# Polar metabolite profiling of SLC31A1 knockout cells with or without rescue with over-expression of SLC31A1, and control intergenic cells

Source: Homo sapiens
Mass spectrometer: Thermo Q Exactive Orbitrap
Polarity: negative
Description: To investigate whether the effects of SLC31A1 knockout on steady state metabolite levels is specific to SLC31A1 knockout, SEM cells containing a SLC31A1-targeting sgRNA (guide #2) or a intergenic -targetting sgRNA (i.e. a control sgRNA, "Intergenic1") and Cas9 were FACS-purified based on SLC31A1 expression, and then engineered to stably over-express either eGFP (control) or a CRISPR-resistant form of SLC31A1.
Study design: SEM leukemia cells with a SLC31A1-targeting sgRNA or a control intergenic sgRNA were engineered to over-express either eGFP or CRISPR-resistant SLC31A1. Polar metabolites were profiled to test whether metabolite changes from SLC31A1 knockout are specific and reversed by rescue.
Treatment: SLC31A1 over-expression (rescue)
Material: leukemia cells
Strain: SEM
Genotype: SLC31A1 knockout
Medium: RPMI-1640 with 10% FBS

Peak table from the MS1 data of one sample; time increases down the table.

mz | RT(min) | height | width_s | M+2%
247.010 | 13.50 | 9.0e5 | 13 | -
313.004 | 13.50 | 5.3e5 | 24 | -
288.950 | 13.50 | 4.0e5 | 23 | -
360.971 | 13.52 | 4.0e5 | 86 | -
301.020 | 13.58 | 3.9e5 | 21 | -
96.978 | 13.59 | 1.3e6 | 6 | -
117.019 | 13.59 | 4.4e5 | 105 | -
304.031 | 13.59 | 3.8e5 | 21 | -
161.009 | 13.59 | 3.8e5 | 28 | -
201.999 | 13.61 | 7.4e5 | 13 | -
153.112 | 13.61 | 4.2e5 | 16 | -
130.015 | 13.64 | 6.4e5 | 11 | -
145.098 | 13.64 | 4.3e5 | 16 | -
76.970 | 13.67 | 3.1e6 | 32 | -
95.980 | 13.67 | 2.0e6 | 13 | -
277.020 | 13.67 | 5.3e5 | 26 | -
790.939 | 13.69 | 1.3e6 | 42 | -
187.966 | 13.69 | 1.3e6 | 15 | -
110.025 | 13.69 | 9.8e5 | 8 | -
143.976 | 13.69 | 6.2e5 | 15 | -
173.009 | 13.69 | 4.5e5 | 24 | -
96.985 | 13.69 | 3.7e5 | 393 | -
135.030 | 13.72 | 1.9e6 | 15 | -
424.037 | 13.72 | 1.9e6 | 12 | -
284.041 | 13.72 | 7.1e5 | 10 | -
663.116 | 13.72 | 6.1e5 | 9 | -
294.994 | 13.72 | 5.9e5 | 39 | -
210.992 | 13.72 | 5.4e5 | 15 | -
159.528 | 13.72 | 5.2e5 | 13 | -
328.048 | 13.72 | 4.6e5 | 11 | -
417.994 | 13.72 | 4.0e5 | 10 | -
215.997 | 13.72 | 3.8e5 | 19 | -
367.033 | 13.72 | 3.3e5 | 10 | -
233.030 | 13.72 | 3.2e5 | 13 | -
423.040 | 13.74 | 4.5e5 | 13 | -
342.044 | 13.75 | 2.5e6 | 13 | 3
502.014 | 13.75 | 1.8e6 | 13 | 7
105.019 | 13.75 | 1.6e6 | 6 | -
216.051 | 13.75 | 1.1e6 | 13 | -
364.027 | 13.75 | 7.3e5 | 14 | -
